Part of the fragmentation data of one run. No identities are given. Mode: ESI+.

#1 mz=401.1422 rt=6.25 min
peaks <- data.frame(MZ = c(184.0742, 401.1421),
  int = c(11, 100))

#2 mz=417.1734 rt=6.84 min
peaks <- data.frame(MZ = c(417.1731),
  int = c(100))

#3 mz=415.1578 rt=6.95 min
peaks <- data.frame(MZ = c(184.0738, 253.1057, 415.1577),
  int = c(9, 3, 100))

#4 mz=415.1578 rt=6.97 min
peaks <- data.frame(MZ = c(125.0006, 184.0737, 253.1058, 415.1577),
  int = c(3, 15, 4, 100))

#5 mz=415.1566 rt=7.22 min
peaks <- data.frame(MZ = c(184.0730, 415.1579),
  int = c(7, 100))

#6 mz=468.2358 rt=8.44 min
peaks <- data.frame(MZ = c(86.0967, 124.9998, 184.0735, 185.0777, 468.2365),
  int = c(13, 18, 100, 8, 5))

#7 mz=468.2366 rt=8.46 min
peaks <- data.frame(MZ = c(86.0964, 125.0002, 184.0737, 185.0773),
  int = c(13, 15, 100, 5))

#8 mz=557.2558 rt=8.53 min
peaks <- data.frame(MZ = c(184.0737, 555.2418, 557.2569),
  int = c(5, 17, 100))

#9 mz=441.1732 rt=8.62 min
peaks <- data.frame(MZ = c(184.0733, 441.1730),
  int = c(25, 100))

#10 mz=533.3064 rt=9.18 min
peaks <- data.frame(MZ = c(84.0805, 102.0914, 184.0733, 184.1695, 533.3070),
  int = c(10, 100, 5, 10, 64))

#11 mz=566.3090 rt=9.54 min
peaks <- data.frame(MZ = c(86.0964, 125.0001, 184.0736, 185.0765, 548.2990, 566.3100),
  int = c(13, 15, 100, 9, 5, 5))

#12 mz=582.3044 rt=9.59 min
peaks <- data.frame(MZ = c(86.0961, 125.0002, 184.0736, 185.0756, 582.3020),
  int = c(17, 10, 100, 5, 6))

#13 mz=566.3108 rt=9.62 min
peaks <- data.frame(MZ = c(86.0965, 104.1066, 124.9999, 184.0733, 185.0760, 548.2961, 566.3093),
  int = c(16, 4, 19, 100, 7, 6, 4))

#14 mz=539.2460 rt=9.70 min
peaks <- data.frame(MZ = c(184.0738, 537.2299, 539.2460),
  int = c(12, 12, 100))

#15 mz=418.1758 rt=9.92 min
peaks <- data.frame(MZ = c(86.0963, 98.9841, 125.0000, 184.0733, 185.0769),
  int = c(13, 6, 14, 100, 5))

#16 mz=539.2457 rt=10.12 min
peaks <- data.frame(MZ = c(184.0732, 495.2184, 537.2294, 539.2460),
  int = c(12, 6, 10, 100))

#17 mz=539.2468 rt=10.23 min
peaks <- data.frame(MZ = c(184.0735, 539.2457),
  int = c(9, 100))

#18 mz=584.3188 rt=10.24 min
peaks <- data.frame(MZ = c(86.0966, 104.1069, 124.9999, 184.0739, 185.0767),
  int = c(14, 5, 16, 100, 8))

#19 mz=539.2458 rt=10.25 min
peaks <- data.frame(MZ = c(184.0737, 537.2299, 539.2464),
  int = c(13, 4, 100))

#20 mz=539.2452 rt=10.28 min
peaks <- data.frame(MZ = c(184.0735, 537.2297, 539.2458),
  int = c(12, 6, 100))

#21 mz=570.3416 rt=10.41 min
peaks <- data.frame(MZ = c(86.0965, 124.9995, 184.0733, 185.0762, 401.1404, 537.2308, 570.3379),
  int = c(18, 13, 100, 6, 9, 5, 4))

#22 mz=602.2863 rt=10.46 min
peaks <- data.frame(MZ = c(86.0967, 125.0001, 184.0737, 185.0771, 602.2850),
  int = c(14, 15, 100, 5, 5))

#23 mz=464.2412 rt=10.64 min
peaks <- data.frame(MZ = c(71.0727, 86.0965, 104.1068, 124.9995, 184.0734, 185.0770),
  int = c(2, 10, 2, 15, 100, 5))

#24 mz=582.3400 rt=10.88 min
peaks <- data.frame(MZ = c(86.0962, 124.9997, 184.0735, 185.0775),
  int = c(20, 13, 100, 4))

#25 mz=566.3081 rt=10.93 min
peaks <- data.frame(MZ = c(86.0963, 104.1070, 125.0001, 184.0736, 185.0762),
  int = c(16, 3, 12, 100, 7))

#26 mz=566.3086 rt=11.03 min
peaks <- data.frame(MZ = c(60.0807, 86.0965, 104.1072, 125.0000, 184.0736, 185.0770, 343.1873, 424.2091),
  int = c(2, 10, 3, 11, 100, 5, 2, 2))

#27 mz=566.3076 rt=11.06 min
peaks <- data.frame(MZ = c(86.0965, 98.9839, 104.1070, 124.9998, 166.0629, 184.0735, 185.0767, 424.2100),
  int = c(13, 3, 4, 12, 2, 100, 5, 2))

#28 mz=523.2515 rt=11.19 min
peaks <- data.frame(MZ = c(104.1067, 124.9992, 184.0734, 523.2517),
  int = c(2, 3, 19, 100))

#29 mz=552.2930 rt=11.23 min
peaks <- data.frame(MZ = c(60.0805, 86.0965, 98.9846, 104.1076, 125.0003, 184.0735, 185.0760, 552.2936),
  int = c(2, 18, 2, 3, 17, 100, 6, 5))

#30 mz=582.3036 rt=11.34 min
peaks <- data.frame(MZ = c(71.0728, 86.0965, 104.1071, 125.0001, 166.0634, 184.0737, 185.0767, 424.2097),
  int = c(1, 12, 3, 12, 2, 100, 8, 2))

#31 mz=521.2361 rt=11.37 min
peaks <- data.frame(MZ = c(184.0738, 521.2370),
  int = c(44, 100))

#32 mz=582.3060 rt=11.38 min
peaks <- data.frame(MZ = c(86.0965, 104.1076, 124.9997, 184.0735, 185.0759, 424.2079),
  int = c(13, 4, 14, 100, 5, 3))

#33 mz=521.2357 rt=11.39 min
peaks <- data.frame(MZ = c(184.0735, 269.1049, 521.2358),
  int = c(18, 3, 100))

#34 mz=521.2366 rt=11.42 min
peaks <- data.frame(MZ = c(86.0966, 124.9998, 184.0737, 521.2352),
  int = c(4, 4, 27, 100))

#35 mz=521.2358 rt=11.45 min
peaks <- data.frame(MZ = c(86.0969, 124.9996, 184.0733, 521.2358),
  int = c(4, 4, 49, 100))

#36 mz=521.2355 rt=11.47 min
peaks <- data.frame(MZ = c(86.0966, 184.0736, 269.1053, 521.2363),
  int = c(3, 17, 2, 100))

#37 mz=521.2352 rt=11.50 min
peaks <- data.frame(MZ = c(86.0961, 184.0738, 269.1044, 359.1836, 521.2361),
  int = c(2, 11, 2, 2, 100))

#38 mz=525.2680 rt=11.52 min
peaks <- data.frame(MZ = c(104.1068, 184.0732, 523.2513, 525.2659),
  int = c(2, 9, 100, 65))

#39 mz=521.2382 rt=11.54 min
peaks <- data.frame(MZ = c(125.0002, 184.0735, 269.1038, 521.2358),
  int = c(3, 22, 3, 100))

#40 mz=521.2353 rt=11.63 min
peaks <- data.frame(MZ = c(86.0967, 125.0002, 184.0734, 185.0758, 521.2357),
  int = c(4, 3, 23, 2, 100))

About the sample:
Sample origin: Pseudo-nitzschia multistriata
Instrument: Bruker Daltonics maXis series
Preparation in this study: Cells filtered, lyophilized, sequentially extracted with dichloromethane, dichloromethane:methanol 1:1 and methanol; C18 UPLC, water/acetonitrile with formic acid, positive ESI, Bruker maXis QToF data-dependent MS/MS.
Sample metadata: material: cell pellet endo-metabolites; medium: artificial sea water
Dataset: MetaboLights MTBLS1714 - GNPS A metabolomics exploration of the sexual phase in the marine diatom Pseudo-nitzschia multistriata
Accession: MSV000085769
